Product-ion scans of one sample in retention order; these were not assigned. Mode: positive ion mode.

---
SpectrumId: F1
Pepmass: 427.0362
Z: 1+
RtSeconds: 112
data:
- [213.0857, 320]
- [241.1169, 414]
- [244.0812, 385]
- [257.0761, 280]
- [269.1123, 7544]
- [271.1278, 2861]
- [283.1286, 368]
- [285.1073, 644]
- [299.1229, 1317]
- [300.1294, 566]
- [381.1295, 347]
- [409.1194, 399]
- [412.0121, 255]
- [427.0347, 10000]

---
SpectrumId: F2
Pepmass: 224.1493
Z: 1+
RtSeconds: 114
data:
- [97.0513, 2976]
- [121.0389, 2409]
- [164.0697, 5932]
- [164.1059, 4181]
- [178.0848, 5285]
- [188.1057, 3161]
- [192.0646, 2928]
- [192.1004, 3335]
- [196.0598, 3297]
- [196.0957, 3886]
- [206.0436, 3047]
- [206.0784, 10000]
- [206.0939, 2822]
- [206.1152, 9121]

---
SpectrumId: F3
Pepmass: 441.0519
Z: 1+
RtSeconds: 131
data:
- [217.0938, 226]
- [226.0713, 259]
- [241.1175, 402]
- [253.1180, 307]
- [258.0959, 473]
- [267.1334, 310]
- [271.0916, 486]
- [283.1278, 8062]
- [285.1435, 3901]
- [297.1431, 374]
- [299.1225, 762]
- [313.1381, 1298]
- [314.1470, 536]
- [441.0500, 10000]

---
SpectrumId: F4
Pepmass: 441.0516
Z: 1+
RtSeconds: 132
data:
- [223.1077, 233]
- [226.0707, 327]
- [241.1170, 329]
- [253.1178, 272]
- [258.0968, 385]
- [267.1342, 265]
- [271.0922, 390]
- [283.1282, 7524]
- [285.1437, 3530]
- [297.1436, 357]
- [299.1226, 660]
- [313.1387, 1361]
- [314.1468, 485]
- [441.0505, 10000]

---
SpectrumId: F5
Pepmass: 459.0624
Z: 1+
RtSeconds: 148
data:
- [72.0566, 1298]
- [198.9610, 10000]
- [201.0865, 4109]
- [213.0866, 385]
- [229.0814, 767]
- [231.0973, 880]
- [260.0998, 4543]
- [261.1075, 9829]
- [269.1125, 435]
- [275.1232, 457]
- [331.1489, 983]
- [387.0046, 406]
- [427.0347, 754]
- [459.0569, 636]

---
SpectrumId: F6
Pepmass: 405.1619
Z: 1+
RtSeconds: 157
data:
- [126.0657, 451]
- [154.0605, 847]
- [256.0926, 898]
- [286.1024, 10000]
- [341.1054, 449]
- [345.1434, 401]
- [359.1188, 867]
- [359.1567, 501]
- [361.1356, 443]
- [373.1006, 744]
- [373.1397, 392]
- [387.1156, 1783]
- [387.1526, 1646]
- [405.1658, 9551]

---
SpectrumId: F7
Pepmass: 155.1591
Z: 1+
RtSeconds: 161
data:
- [91.0538, 1633]
- [92.0600, 2766]
- [121.0976, 7393]
- [155.1586, 10000]

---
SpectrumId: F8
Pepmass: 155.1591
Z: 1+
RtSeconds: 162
data:
- [91.0538, 1573]
- [92.0600, 2756]
- [121.0976, 7368]
- [155.1586, 10000]

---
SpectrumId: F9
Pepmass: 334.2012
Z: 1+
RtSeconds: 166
data:
- [274.1132, 66]
- [288.0863, 51]
- [288.1235, 86]
- [289.1180, 59]
- [302.1216, 134]
- [306.1364, 54]
- [316.0809, 57]
- [316.1174, 191]
- [316.1621, 174]
- [317.1112, 73]
- [334.1996, 10000]

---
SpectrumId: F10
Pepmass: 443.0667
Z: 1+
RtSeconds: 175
data:
- [72.0565, 728]
- [183.0770, 239]
- [185.0914, 4326]
- [198.9609, 5806]
- [200.1155, 305]
- [244.1046, 3677]
- [245.1124, 10000]
- [259.1290, 594]
- [315.1542, 790]
- [337.1025, 282]
- [382.1442, 274]
- [415.1504, 320]
- [425.1297, 632]
- [426.1722, 308]

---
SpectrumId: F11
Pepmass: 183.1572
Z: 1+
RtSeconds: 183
data:
- [165.1460, 10000]
- [183.1569, 760]

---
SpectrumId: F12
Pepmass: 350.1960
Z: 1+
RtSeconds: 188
data:
- [122.0956, 123]
- [252.1943, 157]
- [276.0836, 82]
- [286.1086, 106]
- [290.1012, 163]
- [290.1380, 81]
- [304.1158, 165]
- [318.1020, 78]
- [318.1510, 125]
- [332.1118, 328]
- [332.1512, 314]
- [332.1862, 347]
- [333.1452, 136]
- [350.1955, 10000]

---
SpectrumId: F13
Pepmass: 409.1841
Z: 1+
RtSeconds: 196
data:
- [331.1255, 2501]
- [335.1202, 2506]
- [345.1416, 2688]
- [349.1388, 3676]
- [351.1858, 2423]
- [359.1246, 2661]
- [363.1533, 3634]
- [364.1389, 1801]
- [373.1384, 2247]
- [377.1340, 7076]
- [377.1733, 2499]
- [391.1027, 2345]
- [391.1472, 10000]
- [391.1887, 5302]

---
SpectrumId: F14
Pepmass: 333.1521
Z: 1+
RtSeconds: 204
data:
- [273.1199, 87]
- [287.1313, 82]
- [301.1172, 154]
- [305.1467, 65]
- [315.0944, 73]
- [315.1312, 235]
- [315.1675, 73]
- [316.1179, 56]
- [333.1483, 10000]

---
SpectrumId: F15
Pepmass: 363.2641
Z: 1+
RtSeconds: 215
data:
- [332.1143, 82]
- [346.1302, 62]
- [363.2634, 10000]

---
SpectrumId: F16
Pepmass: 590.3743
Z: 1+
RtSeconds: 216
data:
- [53.0160, 208]
- [86.0960, 224]
- [89.0594, 635]
- [121.9233, 228]
- [133.0855, 418]
- [134.0111, 215]
- [135.0320, 203]
- [230.1376, 351]
- [308.2053, 394]
- [545.2044, 217]
- [554.3303, 282]
- [557.5392, 221]
- [587.1442, 241]
- [590.3721, 10000]

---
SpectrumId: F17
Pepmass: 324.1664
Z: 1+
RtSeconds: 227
data:
- [124.0753, 219]
- [165.0781, 225]
- [197.1042, 173]
- [249.9719, 125]
- [291.9823, 526]
- [292.1118, 51]
- [292.1398, 52]
- [305.9981, 79]
- [306.0962, 60]
- [306.1332, 80]
- [324.1659, 10000]

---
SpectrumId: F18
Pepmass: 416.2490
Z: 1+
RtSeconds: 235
data:
- [65.9257, 269]
- [153.8656, 269]
- [241.9491, 243]
- [416.2512, 10000]

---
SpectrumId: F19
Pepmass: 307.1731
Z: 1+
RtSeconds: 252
data:
- [185.1360, 10000]
- [186.1393, 779]
- [307.1725, 6948]

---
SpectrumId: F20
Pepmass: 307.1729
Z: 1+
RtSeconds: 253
data:
- [185.1360, 10000]
- [186.1394, 790]
- [307.1726, 8169]

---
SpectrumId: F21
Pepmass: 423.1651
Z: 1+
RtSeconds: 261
data:
- [331.1270, 608]
- [345.1380, 728]
- [349.1379, 875]
- [361.1234, 557]
- [361.1576, 754]
- [363.1511, 1139]
- [373.1372, 838]
- [379.1302, 772]
- [391.1036, 638]
- [391.1474, 2021]
- [391.1928, 707]
- [405.1581, 1665]
- [405.1999, 548]
- [423.1674, 10000]

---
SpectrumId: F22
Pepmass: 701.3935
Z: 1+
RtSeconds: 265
data:
- [701.3907, 10000]

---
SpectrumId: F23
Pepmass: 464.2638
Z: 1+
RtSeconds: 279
data:
- [100.0754, 225]
- [117.0693, 230]
- [119.0850, 185]
- [180.1016, 359]
- [234.1479, 5723]
- [358.1846, 3904]
- [418.4708, 115]
- [428.3349, 120]
- [432.1640, 170]
- [446.2513, 194]
- [464.2651, 10000]

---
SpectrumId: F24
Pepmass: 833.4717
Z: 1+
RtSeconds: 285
data:
- [833.4689, 10000]
- [833.6027, 345]
- [833.6657, 361]

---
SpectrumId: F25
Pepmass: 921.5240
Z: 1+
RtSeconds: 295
data:
- [921.5204, 10000]
- [921.7490, 353]

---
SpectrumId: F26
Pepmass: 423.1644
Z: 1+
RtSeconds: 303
data:
- [257.1156, 387]
- [271.0952, 433]
- [285.1070, 381]
- [317.1372, 498]
- [327.1202, 555]
- [331.1177, 557]
- [345.1339, 696]
- [361.1630, 400]
- [363.1465, 680]
- [377.1629, 436]
- [379.1715, 396]
- [391.1428, 1009]
- [405.1512, 987]
- [423.1595, 10000]

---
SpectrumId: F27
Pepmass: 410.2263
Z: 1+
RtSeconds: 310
data:
- [85.0123, 143]
- [98.1203, 187]
- [123.0860, 143]
- [193.0148, 163]
- [248.0413, 144]
- [248.1626, 484]
- [251.7428, 148]
- [265.2142, 161]
- [301.1405, 142]
- [391.1308, 148]
- [392.1666, 204]
- [392.2133, 1528]
- [396.6889, 156]
- [410.2227, 10000]

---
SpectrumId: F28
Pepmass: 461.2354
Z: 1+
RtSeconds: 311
data:
- [460.1889, 308]
- [460.2680, 476]
- [461.1255, 623]
- [461.1802, 1134]
- [461.2327, 10000]

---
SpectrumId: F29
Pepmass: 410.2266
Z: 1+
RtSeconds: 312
data:
- [138.0903, 309]
- [248.1636, 2708]
- [304.1191, 286]
- [318.1352, 306]
- [332.1504, 406]
- [336.1442, 374]
- [350.1591, 473]
- [354.2402, 421]
- [360.1441, 355]
- [378.1106, 377]
- [378.1546, 1160]
- [392.1705, 571]
- [392.2150, 10000]
- [410.2277, 1849]

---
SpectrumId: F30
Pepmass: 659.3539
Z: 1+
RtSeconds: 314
data:
- [176.1064, 2328]
- [177.1110, 298]
- [206.1171, 339]
- [234.1114, 350]
- [235.1153, 67]
- [585.3511, 2264]
- [586.3558, 781]
- [659.3514, 10000]

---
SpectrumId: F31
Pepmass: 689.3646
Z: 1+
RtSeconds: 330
data:
- [176.1063, 5542]
- [177.1100, 983]
- [206.1167, 581]
- [207.1200, 127]
- [216.1017, 177]
- [234.1118, 619]
- [601.3455, 3484]
- [602.3490, 2375]
- [603.3524, 226]
- [689.3615, 10000]

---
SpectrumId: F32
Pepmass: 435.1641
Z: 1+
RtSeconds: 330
data:
- [157.0314, 260]
- [175.1424, 288]
- [311.1270, 247]
- [315.1224, 264]
- [329.1389, 359]
- [357.1335, 348]
- [373.1627, 308]
- [375.1421, 373]
- [385.1244, 262]
- [391.1715, 425]
- [403.1363, 582]
- [417.1473, 495]
- [417.1942, 267]
- [435.1605, 10000]

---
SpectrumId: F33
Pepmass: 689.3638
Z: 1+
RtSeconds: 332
data:
- [176.1063, 4370]
- [177.1124, 278]
- [206.1175, 481]
- [234.1121, 355]
- [293.1505, 164]
- [601.3459, 4001]
- [602.3497, 599]
- [689.3626, 10000]

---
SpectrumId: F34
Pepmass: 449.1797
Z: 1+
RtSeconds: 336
data:
- [123.0801, 255]
- [325.1431, 312]
- [353.1373, 370]
- [357.1345, 263]
- [371.1512, 284]
- [387.1772, 272]
- [389.1209, 285]
- [389.1621, 307]
- [403.1762, 254]
- [405.1469, 549]
- [417.1151, 267]
- [417.1596, 567]
- [431.1672, 571]
- [449.1833, 10000]

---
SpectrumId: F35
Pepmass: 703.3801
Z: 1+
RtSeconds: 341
data:
- [155.0694, 139]
- [156.0296, 94]
- [190.1219, 4575]
- [191.1261, 498]
- [220.1324, 1597]
- [221.1349, 231]
- [230.1165, 130]
- [248.1273, 3406]
- [249.1298, 321]
- [307.1649, 403]
- [533.2835, 428]
- [615.3612, 2566]
- [616.3653, 1046]
- [703.3774, 10000]

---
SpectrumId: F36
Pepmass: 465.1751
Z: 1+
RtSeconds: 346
data:
- [241.1215, 157]
- [257.1157, 166]
- [345.1366, 131]
- [361.1636, 130]
- [387.1436, 140]
- [403.1690, 266]
- [405.1589, 185]
- [419.1637, 131]
- [421.1832, 365]
- [433.1500, 453]
- [433.1941, 130]
- [447.1577, 282]
- [447.2838, 1776]
- [465.1701, 10000]

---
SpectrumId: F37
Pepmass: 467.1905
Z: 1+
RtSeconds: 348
data:
- [217.1224, 375]
- [221.0790, 368]
- [259.0977, 360]
- [329.1380, 529]
- [357.1309, 362]
- [371.1477, 455]
- [375.1482, 395]
- [389.1628, 480]
- [407.1366, 389]
- [423.1607, 421]
- [435.1264, 545]
- [435.1734, 840]
- [449.1841, 831]
- [467.1962, 10000]

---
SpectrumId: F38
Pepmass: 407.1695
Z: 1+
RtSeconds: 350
data:
- [241.1216, 434]
- [283.1315, 551]
- [287.1268, 571]
- [301.1418, 637]
- [311.1255, 516]
- [315.1594, 476]
- [329.1378, 818]
- [343.1530, 488]
- [347.1482, 760]
- [357.1323, 440]
- [361.1632, 555]
- [375.1458, 812]
- [389.1563, 883]
- [407.1656, 10000]

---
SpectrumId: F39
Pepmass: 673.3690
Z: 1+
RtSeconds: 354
data:
- [176.1064, 4326]
- [177.1107, 581]
- [206.1167, 769]
- [207.1207, 93]
- [234.1118, 629]
- [235.1155, 95]
- [585.3513, 3457]
- [586.3542, 1755]
- [673.3671, 10000]

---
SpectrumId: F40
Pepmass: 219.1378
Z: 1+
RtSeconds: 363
data:
- [145.1006, 145]
- [159.0802, 317]
- [159.1164, 282]
- [163.0750, 1246]
- [164.0827, 1312]
- [173.0955, 228]
- [173.1323, 142]
- [177.0906, 6904]
- [191.1062, 760]
- [201.0905, 382]
- [219.1388, 10000]

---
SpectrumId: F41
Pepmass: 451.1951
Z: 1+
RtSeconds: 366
data:
- [295.1310, 403]
- [313.1415, 453]
- [341.1344, 356]
- [355.1516, 358]
- [359.1498, 463]
- [373.1669, 452]
- [375.1367, 395]
- [401.1567, 325]
- [407.1620, 563]
- [419.1246, 727]
- [419.1775, 436]
- [433.1412, 353]
- [433.1884, 521]
- [451.1904, 10000]

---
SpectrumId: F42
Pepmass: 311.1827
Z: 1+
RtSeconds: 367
data:
- [202.1458, 662]
- [203.1538, 3411]
- [219.1006, 537]
- [223.1118, 488]
- [233.1153, 617]
- [237.1077, 467]
- [237.1304, 501]
- [251.1112, 988]
- [251.1275, 622]
- [265.1223, 526]
- [269.1170, 557]
- [279.1173, 518]
- [283.1314, 802]
- [311.1846, 10000]

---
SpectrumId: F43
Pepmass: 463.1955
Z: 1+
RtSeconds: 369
data:
- [227.1056, 326]
- [325.1422, 472]
- [339.1573, 364]
- [357.1689, 404]
- [371.1517, 473]
- [385.1271, 316]
- [385.1668, 465]
- [401.1908, 338]
- [403.1783, 463]
- [419.1628, 646]
- [431.1212, 585]
- [431.1784, 483]
- [445.1842, 675]
- [463.1903, 10000]

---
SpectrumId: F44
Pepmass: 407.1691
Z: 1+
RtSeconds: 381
data:
- [241.1227, 370]
- [259.1309, 375]
- [269.1167, 536]
- [287.1272, 522]
- [301.1420, 561]
- [315.1216, 457]
- [315.1575, 415]
- [329.1370, 844]
- [329.1734, 489]
- [333.1308, 399]
- [347.1483, 754]
- [375.1426, 722]
- [389.1547, 714]
- [407.1654, 10000]

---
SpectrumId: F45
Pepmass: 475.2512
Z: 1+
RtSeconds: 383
data:
- [95.0850, 86]
- [197.1279, 59]
- [229.1569, 114]
- [247.1682, 126]
- [276.1956, 179]
- [309.2161, 126]
- [323.2303, 65]
- [440.2782, 162]
- [443.1259, 69]
- [443.1681, 78]
- [457.1800, 57]
- [457.3052, 513]
- [458.3081, 81]
- [475.2447, 10000]

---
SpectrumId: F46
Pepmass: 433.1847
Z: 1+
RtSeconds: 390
data:
- [98.0962, 336]
- [313.1413, 400]
- [327.1555, 357]
- [341.1348, 404]
- [355.1510, 597]
- [359.1476, 391]
- [373.1268, 414]
- [373.1649, 527]
- [383.1464, 327]
- [387.1823, 355]
- [389.1938, 332]
- [401.1609, 736]
- [415.1696, 736]
- [433.1867, 10000]

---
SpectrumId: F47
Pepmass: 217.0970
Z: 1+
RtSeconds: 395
data:
- [143.0848, 53]
- [157.0657, 53]
- [157.1009, 130]
- [159.0912, 65]
- [161.0960, 51]
- [171.1168, 89]
- [175.0861, 2271]
- [175.1103, 76]
- [189.0903, 138]
- [189.1261, 98]
- [199.0745, 51]
- [199.1115, 60]
- [203.0810, 1017]
- [217.0980, 10000]

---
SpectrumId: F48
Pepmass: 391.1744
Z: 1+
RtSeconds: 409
data:
- [149.0226, 714]
- [253.1221, 426]
- [257.1151, 407]
- [271.1316, 641]
- [285.1471, 501]
- [299.1257, 633]
- [313.1417, 970]
- [331.1162, 435]
- [331.1532, 858]
- [345.1676, 606]
- [359.1466, 984]
- [373.1630, 734]
- [373.1991, 458]
- [391.1703, 10000]

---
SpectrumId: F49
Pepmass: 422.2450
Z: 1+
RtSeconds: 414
data:
- [354.2414, 352]
- [390.2180, 10000]
- [391.2222, 200]
- [422.2431, 2893]

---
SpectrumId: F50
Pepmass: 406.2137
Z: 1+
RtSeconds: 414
data:
- [143.0253, 431]
- [154.0848, 144]
- [236.1633, 190]
- [314.1017, 134]
- [314.1390, 165]
- [318.2032, 130]
- [328.1555, 143]
- [346.1659, 251]
- [346.2003, 2152]
- [356.1508, 113]
- [370.2368, 676]
- [374.1612, 351]
- [388.1767, 133]
- [406.2168, 10000]

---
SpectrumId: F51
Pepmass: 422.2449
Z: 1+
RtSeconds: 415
data:
- [354.2409, 326]
- [390.2182, 10000]
- [422.2416, 2861]

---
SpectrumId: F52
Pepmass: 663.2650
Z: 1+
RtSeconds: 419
data:
- [89.0594, 250]
- [127.9143, 206]
- [132.1444, 225]
- [154.8413, 230]
- [199.1290, 210]
- [214.1595, 743]
- [229.1829, 412]
- [256.2057, 352]
- [346.2557, 201]
- [379.2995, 202]
- [491.3616, 10000]
- [494.2800, 207]
- [619.2734, 4312]

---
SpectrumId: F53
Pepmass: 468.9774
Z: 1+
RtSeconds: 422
data:
- [169.0126, 505]
- [174.0670, 1199]
- [175.0748, 475]
- [186.0153, 191]
- [193.1584, 53]
- [300.9712, 101]
- [324.0620, 83]
- [326.9503, 113]
- [342.0723, 128]
- [468.9763, 10000]

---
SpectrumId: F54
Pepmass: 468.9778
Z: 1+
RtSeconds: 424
data:
- [169.0126, 544]
- [174.0670, 1160]
- [175.0748, 492]
- [186.0153, 171]
- [219.1377, 74]
- [300.9704, 107]
- [324.0618, 64]
- [326.9506, 132]
- [342.0725, 122]
- [468.9764, 10000]

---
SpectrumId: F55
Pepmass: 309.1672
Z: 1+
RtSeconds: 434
data:
- [189.0908, 208]
- [203.1052, 214]
- [217.0854, 188]
- [217.1211, 240]
- [235.0939, 237]
- [249.1104, 258]
- [249.1268, 204]
- [249.1474, 232]
- [277.1013, 203]
- [277.1406, 219]
- [281.1138, 188]
- [281.1534, 219]
- [291.1575, 194]
- [309.1665, 10000]

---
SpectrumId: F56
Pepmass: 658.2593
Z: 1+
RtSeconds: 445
data:
- [140.1064, 10000]
- [184.0737, 258]
- [222.1836, 293]
- [252.1957, 206]
- [376.2847, 214]
- [512.3345, 207]
- [530.3459, 1841]
- [640.2426, 204]
- [658.2563, 4395]

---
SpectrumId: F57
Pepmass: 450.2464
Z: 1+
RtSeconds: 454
data:
- [126.1264, 492]
- [219.1349, 246]
- [297.1104, 234]
- [336.4171, 200]
- [340.1916, 229]
- [344.3148, 804]
- [362.1650, 213]
- [372.0905, 200]
- [372.1870, 228]
- [376.1349, 237]
- [406.1869, 333]
- [406.2932, 301]
- [418.1512, 412]
- [450.2505, 10000]

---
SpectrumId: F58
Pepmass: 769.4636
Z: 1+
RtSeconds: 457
data:
- [121.0426, 138]
- [146.0266, 125]
- [218.9831, 125]
- [392.2515, 130]
- [648.8025, 189]
- [673.4116, 240]
- [691.4310, 1176]
- [692.4227, 316]
- [709.4383, 4685]
- [710.4434, 973]
- [730.9003, 123]
- [751.4322, 349]
- [752.4365, 137]
- [769.4609, 10000]

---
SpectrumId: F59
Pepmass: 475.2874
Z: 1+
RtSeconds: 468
data:
- [431.2031, 54]
- [475.2863, 10000]

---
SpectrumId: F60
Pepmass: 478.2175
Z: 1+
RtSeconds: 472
data:
- [112.1115, 10000]
- [238.2158, 847]
- [332.2938, 435]
- [350.3041, 5103]
- [478.2149, 2010]

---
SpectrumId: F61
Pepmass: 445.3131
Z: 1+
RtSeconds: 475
data:
- [163.0742, 570]
- [189.0899, 521]
- [221.1154, 570]
- [325.1792, 910]
- [339.1560, 691]
- [339.1940, 608]
- [367.1880, 665]
- [371.1819, 555]
- [385.1618, 615]
- [385.1999, 705]
- [401.1899, 958]
- [413.1539, 899]
- [427.2066, 599]
- [445.3101, 10000]

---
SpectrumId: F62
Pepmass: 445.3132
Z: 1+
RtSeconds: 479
data:
- [353.1734, 50]
- [385.1978, 51]
- [401.1881, 65]
- [413.1974, 60]
- [445.3118, 10000]

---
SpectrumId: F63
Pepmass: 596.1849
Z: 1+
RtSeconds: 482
data:
- [62.0601, 618]
- [154.0865, 638]
- [155.0101, 845]
- [193.1589, 526]
- [216.0634, 629]
- [217.1943, 1537]
- [235.2046, 2361]
- [271.2255, 941]
- [278.2478, 902]
- [281.9984, 574]
- [300.0083, 944]
- [309.2411, 10000]
- [327.2521, 2483]
- [455.1620, 541]

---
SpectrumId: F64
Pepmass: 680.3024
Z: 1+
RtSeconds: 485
data:
- [156.1014, 3418]
- [282.2057, 9136]
- [310.2007, 3970]
- [322.2369, 3572]
- [438.1123, 7075]
- [460.3413, 2108]
- [478.3510, 1843]
- [516.3670, 6011]
- [517.3697, 1724]
- [534.3773, 10000]
- [535.3813, 3145]
- [552.3881, 7769]
- [553.3914, 2416]
- [680.3011, 2979]

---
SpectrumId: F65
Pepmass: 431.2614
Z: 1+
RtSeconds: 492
data:
- [247.0953, 239]
- [297.1448, 141]
- [298.2722, 222]
- [311.1626, 195]
- [321.1479, 146]
- [325.1779, 188]
- [339.1557, 219]
- [339.1924, 146]
- [353.1732, 262]
- [371.1862, 201]
- [387.2122, 149]
- [399.1768, 292]
- [413.1908, 158]
- [431.2570, 10000]

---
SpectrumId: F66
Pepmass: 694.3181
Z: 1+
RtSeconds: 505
data:
- [170.1167, 2249]
- [184.0737, 705]
- [219.1371, 1170]
- [296.2213, 6274]
- [306.2035, 461]
- [324.2161, 2605]
- [336.2524, 2211]
- [452.1281, 2085]
- [460.3387, 809]
- [478.3510, 771]
- [530.3844, 1537]
- [548.3926, 7407]
- [566.4039, 10000]
- [694.3193, 2637]

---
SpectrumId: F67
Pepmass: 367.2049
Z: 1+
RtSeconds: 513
data:
- [109.1012, 111]
- [175.1118, 118]
- [201.0912, 109]
- [251.1434, 130]
- [257.1543, 114]
- [279.1722, 111]
- [293.1535, 127]
- [307.1310, 157]
- [307.1660, 176]
- [321.1823, 110]
- [331.1495, 183]
- [339.1956, 112]
- [349.1795, 221]
- [367.2037, 10000]

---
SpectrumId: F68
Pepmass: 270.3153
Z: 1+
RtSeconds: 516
data:
- [95.0848, 51]
- [270.3145, 10000]

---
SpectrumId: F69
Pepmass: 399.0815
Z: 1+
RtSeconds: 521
data:
- [89.0595, 2735]
- [133.0851, 3533]
- [228.1961, 2553]
- [231.0620, 3565]
- [253.1580, 3159]
- [268.2639, 2300]
- [339.1579, 3675]
- [339.1950, 4035]
- [355.1875, 2398]
- [367.1534, 2833]
- [367.1910, 3936]
- [381.0714, 4471]
- [383.9987, 2889]
- [399.0809, 10000]

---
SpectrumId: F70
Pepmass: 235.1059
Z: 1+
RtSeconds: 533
data:
- [111.0533, 2223]
- [151.0387, 5327]
- [152.0420, 279]
- [235.1057, 10000]

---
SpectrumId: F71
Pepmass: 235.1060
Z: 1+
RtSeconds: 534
data:
- [111.0532, 1700]
- [151.0386, 4590]
- [152.0418, 135]
- [235.1056, 10000]

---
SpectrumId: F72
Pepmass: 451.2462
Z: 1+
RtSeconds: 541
data:
- [95.0851, 328]
- [121.1007, 366]
- [125.0959, 398]
- [147.1165, 307]
- [157.1212, 336]
- [159.1160, 295]
- [267.1363, 294]
- [337.1797, 296]
- [395.1471, 309]
- [415.1662, 409]
- [415.2098, 613]
- [419.1794, 322]
- [433.2322, 311]
- [451.2478, 10000]

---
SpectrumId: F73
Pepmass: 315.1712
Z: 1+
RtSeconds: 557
data:
- [114.9611, 436]
- [153.1022, 504]
- [154.1083, 5039]
- [155.1121, 346]
- [170.0855, 9375]
- [171.0890, 680]
- [181.0866, 260]
- [186.1648, 436]
- [315.1708, 10000]

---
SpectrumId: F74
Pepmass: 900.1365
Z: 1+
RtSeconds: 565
data:
- [132.1013, 816]
- [190.1063, 814]
- [320.1690, 726]
- [400.2316, 1032]
- [494.3091, 632]
- [572.3559, 10000]
- [573.3609, 1593]
- [574.3714, 7983]
- [575.3745, 933]
- [576.3867, 795]
- [608.3319, 1033]
- [610.3474, 627]
- [736.2437, 1301]
- [738.2603, 786]

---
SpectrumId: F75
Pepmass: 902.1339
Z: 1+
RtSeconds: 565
data:
- [132.1013, 810]
- [190.1066, 986]
- [320.1689, 753]
- [360.2015, 578]
- [400.2306, 1042]
- [494.3121, 683]
- [572.3557, 9897]
- [573.3610, 701]
- [574.3702, 10000]
- [576.3824, 2074]
- [610.3364, 836]
- [612.3459, 530]
- [736.2482, 506]
- [738.2466, 857]

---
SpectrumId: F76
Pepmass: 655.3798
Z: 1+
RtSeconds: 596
data:
- [323.0865, 264]
- [367.1111, 701]
- [411.1385, 435]
- [455.1638, 5239]
- [456.1669, 787]
- [513.3744, 1250]
- [514.3799, 328]
- [549.3136, 276]
- [557.3997, 333]
- [575.4108, 9219]
- [576.4142, 2681]
- [637.3671, 793]
- [638.3691, 257]
- [655.3774, 10000]

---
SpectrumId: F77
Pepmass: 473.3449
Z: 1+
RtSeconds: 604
data:
- [473.2871, 1078]
- [473.3431, 10000]

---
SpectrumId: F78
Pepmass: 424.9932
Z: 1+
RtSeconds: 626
data:
- [69.0694, 159]
- [81.0694, 264]
- [95.0849, 161]
- [123.1167, 206]
- [173.0958, 277]
- [196.0457, 147]
- [250.1339, 153]
- [265.1585, 279]
- [326.0656, 194]
- [369.2047, 214]
- [382.9428, 216]
- [407.2937, 292]
- [407.9931, 218]
- [424.9919, 10000]

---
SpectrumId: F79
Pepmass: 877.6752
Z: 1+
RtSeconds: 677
data:
- [65.9125, 55]
- [69.0557, 53]
- [101.0326, 52]
- [687.1399, 50]
- [877.6707, 10000]

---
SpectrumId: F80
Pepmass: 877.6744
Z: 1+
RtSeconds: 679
data:
- [877.6703, 10000]
- [877.8141, 426]
- [877.8829, 399]

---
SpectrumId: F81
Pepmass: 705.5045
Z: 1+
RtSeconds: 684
data:
- [323.0856, 4194]
- [327.0778, 489]
- [381.2962, 382]
- [443.3329, 6377]
- [444.3380, 335]
- [453.2173, 651]
- [505.2606, 284]
- [506.2652, 991]
- [519.2719, 636]
- [523.2988, 10000]
- [524.3024, 416]
- [563.2627, 1730]
- [579.3563, 478]
- [705.4980, 5952]

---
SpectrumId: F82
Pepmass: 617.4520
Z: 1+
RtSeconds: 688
data:
- [355.2804, 1846]
- [435.2466, 10000]
- [617.4504, 2451]

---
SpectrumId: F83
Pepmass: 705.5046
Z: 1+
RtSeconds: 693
data:
- [323.0857, 4570]
- [327.0757, 344]
- [381.2947, 454]
- [399.3046, 230]
- [443.3329, 6738]
- [453.2162, 540]
- [505.2840, 279]
- [523.2988, 10000]
- [563.2543, 247]
- [705.4973, 7090]

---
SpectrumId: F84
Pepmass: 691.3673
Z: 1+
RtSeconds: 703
data:
- [349.1770, 197]
- [367.1885, 88]
- [571.4162, 312]
- [572.4178, 88]
- [691.3649, 10000]

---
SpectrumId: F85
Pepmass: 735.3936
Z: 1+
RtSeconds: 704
data:
- [323.0849, 51]
- [615.4423, 247]
- [616.4480, 93]
- [735.3906, 10000]

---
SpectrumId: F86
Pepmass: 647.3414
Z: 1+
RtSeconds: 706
data:
- [64.9668, 55]
- [309.2785, 103]
- [311.2943, 135]
- [357.7802, 50]
- [385.2899, 145]
- [399.3074, 114]
- [465.2574, 439]
- [479.2717, 167]
- [517.3809, 53]
- [527.3901, 394]
- [613.4933, 53]
- [647.3383, 10000]

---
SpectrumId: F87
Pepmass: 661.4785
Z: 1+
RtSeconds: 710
data:
- [279.0599, 635]
- [399.3064, 3020]
- [405.2247, 200]
- [479.2726, 10000]
- [489.3546, 385]
- [661.4749, 4204]

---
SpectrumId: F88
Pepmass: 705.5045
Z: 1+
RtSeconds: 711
data:
- [279.0612, 331]
- [312.2972, 227]
- [323.0851, 4036]
- [327.0759, 244]
- [381.2949, 399]
- [443.3323, 6973]
- [453.2153, 301]
- [505.2851, 381]
- [523.2980, 10000]
- [579.3532, 248]
- [705.4993, 7676]

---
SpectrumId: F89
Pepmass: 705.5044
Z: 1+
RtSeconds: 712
data:
- [279.0610, 234]
- [323.0848, 4587]
- [381.2958, 337]
- [443.3323, 7334]
- [453.2159, 376]
- [505.2882, 374]
- [523.2979, 10000]
- [579.3577, 251]
- [705.5002, 7471]

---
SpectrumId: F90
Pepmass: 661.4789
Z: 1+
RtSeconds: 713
data:
- [279.0591, 730]
- [399.3065, 3262]
- [479.2724, 10000]
- [489.3521, 306]
- [661.4745, 4299]

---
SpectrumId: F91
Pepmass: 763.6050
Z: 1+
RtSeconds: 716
data:
- [177.8748, 114]
- [195.0032, 379]
- [198.9731, 870]
- [216.9839, 186]
- [285.2413, 193]
- [325.2340, 582]
- [326.2377, 227]
- [327.2397, 213]
- [535.4314, 756]
- [536.4313, 331]
- [537.3693, 125]
- [537.4364, 1160]
- [601.9005, 107]
- [763.6028, 10000]

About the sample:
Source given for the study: environmental samples
Mass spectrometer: LTQ Orbitrap Elite
Material: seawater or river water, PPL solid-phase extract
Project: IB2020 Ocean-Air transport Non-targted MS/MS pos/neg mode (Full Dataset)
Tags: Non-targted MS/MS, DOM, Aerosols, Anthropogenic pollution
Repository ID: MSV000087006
